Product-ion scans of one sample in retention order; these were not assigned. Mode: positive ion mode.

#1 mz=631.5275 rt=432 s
m/z|Abundance
321.241|49
341.306|13
347.253|10
349.274|12
357.279|19
358.280|12
628.489|9
629.419|11
629.507|53
631.526|100

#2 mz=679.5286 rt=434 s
m/z|Abundance
97.101|2
184.072|6
255.212|3
357.278|5
397.273|4
413.201|3
676.563|11
677.489|4
677.549|9
679.526|100

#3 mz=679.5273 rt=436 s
m/z|Abundance
121.100|3
184.074|5
189.167|3
213.124|3
357.282|3
358.281|3
676.555|13
677.488|4
677.530|5
679.527|100

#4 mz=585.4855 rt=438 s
m/z|Abundance
95.084|8
151.112|6
297.222|6
303.230|13
457.422|15
558.014|27
569.507|9
582.467|10
583.470|11
585.485|100

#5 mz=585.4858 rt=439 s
m/z|Abundance
164.920|8
303.230|8
318.167|7
456.418|8
457.426|20
558.017|13
564.536|6
582.485|7
583.497|8
585.481|100

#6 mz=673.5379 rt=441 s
m/z|Abundance
165.091|3
341.303|6
357.277|7
383.324|7
421.306|6
429.372|7
670.453|7
671.365|4
671.501|9
673.538|100

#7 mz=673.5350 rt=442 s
m/z|Abundance
165.091|6
357.283|6
358.283|4
363.251|4
383.329|4
421.307|7
429.381|6
670.559|4
671.491|9
673.537|100

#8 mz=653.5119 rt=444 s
m/z|Abundance
135.116|8
161.134|5
215.182|8
261.185|7
339.266|7
357.278|64
358.282|9
381.314|10
651.494|9
653.511|100

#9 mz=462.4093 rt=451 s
m/z|Abundance
123.078|2
186.127|2
200.149|2
221.118|2
367.413|2
459.474|2
460.326|2
462.410|100

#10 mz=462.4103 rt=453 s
m/z|Abundance
83.087|1
97.102|1
109.101|1
160.114|2
177.089|2
186.127|3
367.408|1
459.478|2
460.392|2
462.411|100

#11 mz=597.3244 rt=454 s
m/z|Abundance
257.027|8
313.275|5
341.308|25
342.309|6
509.310|16
510.309|6
555.315|10
556.320|6
595.416|9
597.325|100

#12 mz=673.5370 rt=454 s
m/z|Abundance
165.091|11
166.096|3
208.994|6
341.307|5
357.278|6
421.312|12
429.371|25
430.378|11
671.482|24
673.537|100

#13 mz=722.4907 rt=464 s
m/z|Abundance
495.268|25
551.329|32
552.332|10
607.391|29
608.392|14
663.452|17
664.458|10
685.436|100
686.439|31
720.556|7

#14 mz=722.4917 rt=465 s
m/z|Abundance
495.268|27
496.269|10
551.329|26
552.332|14
607.392|27
608.393|11
663.455|21
664.457|9
685.435|100
686.441|28

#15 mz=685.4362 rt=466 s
m/z|Abundance
685.436|100
685.536|1

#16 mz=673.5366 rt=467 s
m/z|Abundance
165.090|18
205.120|3
339.266|3
357.280|13
358.284|3
429.373|43
430.378|13
670.537|3
671.485|24
673.536|100

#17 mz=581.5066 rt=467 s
m/z|Abundance
303.229|38
305.247|15
438.409|16
456.421|100
457.426|31
558.015|8
563.494|17
578.497|15
579.488|9
581.500|11

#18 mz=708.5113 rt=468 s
m/z|Abundance
439.208|18
495.266|100
496.267|22
551.330|91
552.332|29
607.393|83
608.394|28
663.451|57
664.458|30
705.571|15

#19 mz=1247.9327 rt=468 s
m/z|Abundance
585.486|100
586.488|41
587.494|12
685.436|75
686.440|32
687.446|6

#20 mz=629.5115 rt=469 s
m/z|Abundance
223.062|11
281.050|12
285.011|10
319.226|13
321.245|23
322.241|9
349.273|29
355.067|23
627.497|33
629.512|100

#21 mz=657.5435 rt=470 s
m/z|Abundance
215.178|10
261.187|11
357.277|100
358.284|33
439.205|18
495.265|46
551.328|23
654.514|21
655.525|97
657.540|38

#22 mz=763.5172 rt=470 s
m/z|Abundance
101.072|100
102.076|8
339.271|9
464.276|7
481.365|10
701.510|12
702.510|6
760.586|12
761.520|6
761.600|21

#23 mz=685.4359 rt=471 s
m/z|Abundance
685.436|100

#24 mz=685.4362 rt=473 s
m/z|Abundance
685.436|100

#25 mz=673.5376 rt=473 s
m/z|Abundance
165.090|6
245.228|2
357.272|2
363.251|2
365.265|5
429.373|11
430.386|2
431.385|2
671.482|10
673.538|100

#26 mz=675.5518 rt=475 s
m/z|Abundance
303.305|5
338.340|17
339.343|8
365.267|7
495.271|16
551.329|23
607.390|11
663.461|11
673.536|98
675.552|100

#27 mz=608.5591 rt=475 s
m/z|Abundance
95.086|6
245.225|9
250.253|15
262.254|100
263.255|18
280.260|11
548.535|6
572.531|6
590.552|11
605.511|7

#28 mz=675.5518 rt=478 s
m/z|Abundance
357.281|3
365.268|6
439.206|4
495.267|12
551.331|16
607.392|10
663.454|7
672.531|3
673.537|67
675.553|100

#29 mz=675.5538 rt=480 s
m/z|Abundance
357.283|3
365.267|5
495.265|11
551.333|12
607.393|8
663.452|6
672.533|3
673.536|64
675.552|100

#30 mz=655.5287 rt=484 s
m/z|Abundance
357.281|21
652.502|7
653.511|87
655.525|100

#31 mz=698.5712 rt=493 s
m/z|Abundance
158.082|7
163.149|6
184.074|33
323.274|30
324.275|7
341.284|42
342.287|13
416.316|100
417.319|28
695.567|7

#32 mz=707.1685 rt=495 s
m/z|Abundance
184.073|57
185.077|5
355.070|4
356.070|5
357.067|6
707.169|100

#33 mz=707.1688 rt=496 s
m/z|Abundance
184.073|84
185.077|6
223.064|3
357.068|6
707.169|100

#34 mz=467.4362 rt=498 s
m/z|Abundance
95.084|1
107.086|1
182.155|1
339.286|1
464.425|28
465.232|2
465.430|18
467.437|100

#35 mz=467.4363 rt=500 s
m/z|Abundance
95.086|1
110.105|1
121.101|2
135.118|1
150.090|1
450.406|1
464.422|24
465.238|2
465.425|13
467.436|100

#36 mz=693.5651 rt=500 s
m/z|Abundance
149.132|11
158.080|6
189.164|5
217.194|5
241.199|6
252.160|6
323.275|40
341.284|59
416.316|100
693.566|41

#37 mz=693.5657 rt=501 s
m/z|Abundance
135.117|7
149.131|6
159.118|6
189.163|6
213.163|6
252.158|7
323.273|41
341.285|58
416.316|100
693.564|56

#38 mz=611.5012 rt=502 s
m/z|Abundance
137.133|9
262.255|10
283.262|9
332.296|11
414.405|9
564.476|39
565.479|14
608.488|9
609.490|42
611.506|100

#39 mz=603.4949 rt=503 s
m/z|Abundance
164.986|4
195.000|3
213.005|4
346.241|3
349.271|4
529.487|4
551.327|3
600.513|10
601.483|20
603.494|100

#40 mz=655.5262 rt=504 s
m/z|Abundance
145.101|6
245.153|5
309.258|21
310.260|7
337.252|12
346.247|4
355.264|23
356.266|5
653.513|49
655.526|100

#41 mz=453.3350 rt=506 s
m/z|Abundance
123.042|7
155.008|5
175.148|5
187.037|100
270.317|7
337.147|5
450.408|18
451.337|6
451.415|15
453.334|18

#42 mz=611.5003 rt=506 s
m/z|Abundance
111.116|10
123.116|11
196.133|19
283.261|17
332.292|10
414.406|10
564.482|41
565.478|19
609.486|62
611.498|100

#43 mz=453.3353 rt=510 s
m/z|Abundance
128.110|6
157.103|5
187.038|100
188.042|8
312.364|5
439.405|5
450.414|20
451.236|7
451.408|12
453.330|17

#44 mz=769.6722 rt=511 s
m/z|Abundance
151.000|15
179.002|27
194.995|20
197.012|14
213.005|20
229.006|16
459.272|15
463.303|18
477.283|17
769.675|100

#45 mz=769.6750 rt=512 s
m/z|Abundance
151.000|11
179.002|36
194.995|20
197.012|17
213.006|14
459.272|17
477.283|12
579.319|12
766.613|11
769.672|100

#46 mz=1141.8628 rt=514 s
m/z|Abundance
339.269|9
357.279|100
358.283|28
359.285|6
713.553|12
714.555|6
731.558|7

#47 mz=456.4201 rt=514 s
m/z|Abundance
123.041|3
161.133|3
187.036|17
188.041|8
270.310|3
438.415|2
439.399|4
453.528|3
454.403|3
456.421|100

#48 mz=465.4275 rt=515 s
m/z|Abundance
136.074|3
237.111|4
299.062|4
462.411|21
463.231|3
463.412|25
465.428|100

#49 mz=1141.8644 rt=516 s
m/z|Abundance
339.270|7
357.279|100
358.282|27
713.551|11
714.556|7
731.562|7

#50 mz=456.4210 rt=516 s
m/z|Abundance
109.064|2
187.036|20
438.408|3
439.397|6
453.330|7
453.411|3
453.527|4
454.343|5
454.400|3
456.420|100

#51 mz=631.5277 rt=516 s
m/z|Abundance
121.102|9
187.143|6
319.224|12
347.256|14
349.271|9
368.352|7
615.526|7
628.497|13
629.512|100
631.528|78

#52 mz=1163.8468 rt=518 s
m/z|Abundance
339.277|1
357.279|4
358.286|3
359.288|2
771.550|1
1159.981|1
1163.844|100

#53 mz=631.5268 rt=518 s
m/z|Abundance
109.100|6
319.230|10
347.254|12
348.252|7
349.273|15
615.533|6
628.498|6
628.546|5
629.512|100
631.526|69

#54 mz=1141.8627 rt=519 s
m/z|Abundance
339.268|8
357.279|100
358.283|27
359.287|4
713.549|12
714.554|6
731.560|6

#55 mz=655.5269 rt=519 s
m/z|Abundance
275.163|4
309.258|4
346.245|4
347.255|2
355.263|3
653.511|51
655.526|100

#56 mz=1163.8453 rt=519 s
m/z|Abundance
357.279|3
358.282|4
771.558|1
1107.841|1
1163.845|100

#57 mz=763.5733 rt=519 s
m/z|Abundance
151.075|2
179.002|2
464.278|3
465.291|1
479.354|2
481.367|4
482.374|2
760.615|3
761.590|7
763.570|100

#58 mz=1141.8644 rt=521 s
m/z|Abundance
339.269|6
357.280|100
358.283|26
713.550|13
714.553|6
731.562|7

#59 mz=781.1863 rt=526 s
m/z|Abundance
223.062|5
299.064|4
341.019|4
342.021|4
355.071|13
356.071|8
357.070|15
361.029|4
373.098|4
781.188|100

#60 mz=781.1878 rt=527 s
m/z|Abundance
184.073|9
223.063|11
299.062|8
355.068|9
356.070|9
357.068|10
361.024|4
778.602|5
779.594|6
781.188|100

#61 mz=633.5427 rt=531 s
m/z|Abundance
109.101|4
321.241|27
322.241|7
323.255|21
328.236|6
330.256|5
615.536|4
630.512|7
631.526|66
633.542|100

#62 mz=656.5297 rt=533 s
m/z|Abundance
262.254|10
275.162|7
280.263|18
298.276|6
347.258|11
636.594|23
637.597|9
653.512|80
654.516|43
656.532|100

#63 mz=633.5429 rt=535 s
m/z|Abundance
321.241|15
322.243|3
323.256|29
324.260|6
333.277|2
631.527|28
633.543|100

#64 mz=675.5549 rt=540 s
m/z|Abundance
231.173|2
262.254|1
287.203|2
365.266|11
366.273|3
367.279|1
662.605|1
672.541|2
673.535|7
675.553|100

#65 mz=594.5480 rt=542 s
m/z|Abundance
247.242|14
264.269|22
266.285|40
268.264|41
284.295|52
292.300|38
310.312|17
534.526|100
535.528|41
576.535|19

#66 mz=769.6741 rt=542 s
m/z|Abundance
164.987|12
179.002|42
180.003|11
194.996|26
197.012|24
210.990|15
213.007|21
214.988|13
229.001|19
769.673|100

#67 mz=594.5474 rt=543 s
m/z|Abundance
262.253|13
264.270|22
266.284|31
268.262|53
284.295|53
292.302|35
310.311|22
534.522|100
535.529|37
576.533|21

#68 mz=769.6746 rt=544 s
m/z|Abundance
179.001|37
180.981|8
194.995|27
197.011|21
210.991|14
213.006|16
214.985|8
229.002|14
249.077|8
769.672|100

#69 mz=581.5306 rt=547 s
m/z|Abundance
107.088|23
149.131|23
215.178|26
296.294|23
313.275|26
339.269|22
558.017|47
578.456|24
578.665|28
581.523|100

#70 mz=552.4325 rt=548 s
m/z|Abundance
145.099|7
157.102|8
205.158|18
282.280|19
296.297|13
310.310|9
313.322|7
336.245|12
472.372|12
550.629|100

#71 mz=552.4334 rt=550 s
m/z|Abundance
133.102|6
171.118|6
205.159|17
266.283|16
268.264|6
282.278|13
296.297|7
336.246|10
472.374|11
550.629|100

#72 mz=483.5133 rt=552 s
m/z|Abundance
69.071|8
71.085|8
83.086|13
97.101|24
111.117|27
217.086|7
480.388|34
480.416|26
481.386|14
481.452|100

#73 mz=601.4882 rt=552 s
m/z|Abundance
164.985|30
179.001|100
194.996|56
197.011|45
210.990|26
213.006|36
219.174|23
229.002|29
281.107|23
601.488|97

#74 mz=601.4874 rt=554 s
m/z|Abundance
164.985|37
179.001|85
180.981|28
194.996|56
197.011|37
210.990|21
213.006|26
214.986|22
229.002|26
601.486|100

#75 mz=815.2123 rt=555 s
m/z|Abundance
149.044|23
221.083|26
239.094|33
281.051|45
285.011|26
299.062|53
341.019|20
355.070|100
356.071|37
415.037|20

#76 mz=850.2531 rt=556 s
m/z|Abundance
223.064|21
281.052|15
299.063|25
341.018|14
355.070|100
356.072|37
357.068|12
359.031|31
371.103|34
429.088|23

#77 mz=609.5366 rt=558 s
m/z|Abundance
160.076|100
219.174|17
236.238|56
252.271|11
264.268|46
282.281|14
484.452|60
485.456|21
591.526|10
609.536|10

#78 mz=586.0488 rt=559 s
m/z|Abundance
265.253|9
334.312|33
475.991|16
558.018|100
559.019|16
583.469|14
583.519|9
584.474|9
584.501|12
586.045|54

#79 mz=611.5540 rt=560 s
m/z|Abundance
160.076|100
161.081|9
177.101|8
236.238|11
264.268|8
334.311|9
484.450|30
485.455|12
609.540|6
611.550|7

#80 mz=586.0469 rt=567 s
m/z|Abundance
305.247|8
393.968|8
455.988|10
474.312|8
475.991|11
558.018|100
559.021|11
586.046|43

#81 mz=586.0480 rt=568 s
m/z|Abundance
418.252|7
419.254|6
455.990|7
474.314|28
475.311|9
475.991|12
530.376|13
558.016|100
559.019|11
586.046|37

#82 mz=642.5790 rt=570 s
m/z|Abundance
109.101|5
135.117|5
221.153|6
247.169|7
287.237|5
357.279|46
358.283|11
360.326|100
361.330|27
639.547|4

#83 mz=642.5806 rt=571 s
m/z|Abundance
109.100|4
163.148|4
287.238|8
357.280|16
360.326|100
361.330|31

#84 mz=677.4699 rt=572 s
m/z|Abundance
381.317|12
397.156|20
467.236|29
468.238|16
537.314|100
538.315|42
607.393|37
608.401|16
675.545|9
677.478|14

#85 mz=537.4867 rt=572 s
m/z|Abundance
252.271|17
256.263|17
281.296|16
282.281|100
282.315|48
283.285|25
292.263|27
299.305|23
520.542|18
537.485|90

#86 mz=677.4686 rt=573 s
m/z|Abundance
121.102|18
381.315|20
397.159|15
467.232|54
468.239|23
537.314|100
538.314|29
607.389|43
608.391|21
677.472|26

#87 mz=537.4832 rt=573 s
m/z|Abundance
252.269|38
256.265|18
281.295|16
282.280|96
282.314|45
283.283|23
292.263|40
299.305|25
520.540|16
537.486|100

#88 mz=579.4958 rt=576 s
m/z|Abundance
83.084|2
109.102|3
147.118|3
294.315|3
309.279|4
536.446|3
562.563|4
576.472|2
577.484|3
579.496|100

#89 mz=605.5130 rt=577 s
m/z|Abundance
236.237|17
237.240|5
248.237|9
250.251|5
262.252|13
264.272|4
324.289|4
603.445|5
603.498|6
605.512|100

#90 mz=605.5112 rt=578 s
m/z|Abundance
236.238|7
248.236|5
250.254|2
262.252|4
350.341|6
351.346|3
602.534|2
603.439|2
603.489|3
605.512|100

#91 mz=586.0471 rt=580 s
m/z|Abundance
306.279|16
308.293|20
309.279|47
310.280|12
310.310|20
455.987|11
475.993|20
537.448|16
558.017|100
586.048|52

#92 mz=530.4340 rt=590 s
m/z|Abundance
133.102|7
134.065|6
135.115|8
146.062|13
158.061|13
161.130|8
175.148|6
528.391|7
528.495|7
530.433|100

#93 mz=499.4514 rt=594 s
m/z|Abundance
164.083|33
165.091|100
166.093|11
205.123|4
430.381|83
431.385|35
432.391|4
496.461|8
497.466|7

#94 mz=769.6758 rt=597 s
m/z|Abundance
151.074|14
179.000|33
180.980|11
194.998|13
197.011|15
213.007|10
229.003|14
766.587|17
767.627|10
769.674|100

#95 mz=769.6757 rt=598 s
m/z|Abundance
151.075|12
164.986|11
179.000|30
194.997|21
197.009|10
210.992|16
213.007|13
229.002|14
766.591|12
769.674|100

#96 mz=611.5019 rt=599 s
m/z|Abundance
151.077|12
266.280|9
284.293|12
329.250|9
331.260|9
500.450|8
569.496|10
590.585|12
594.589|10
611.499|100
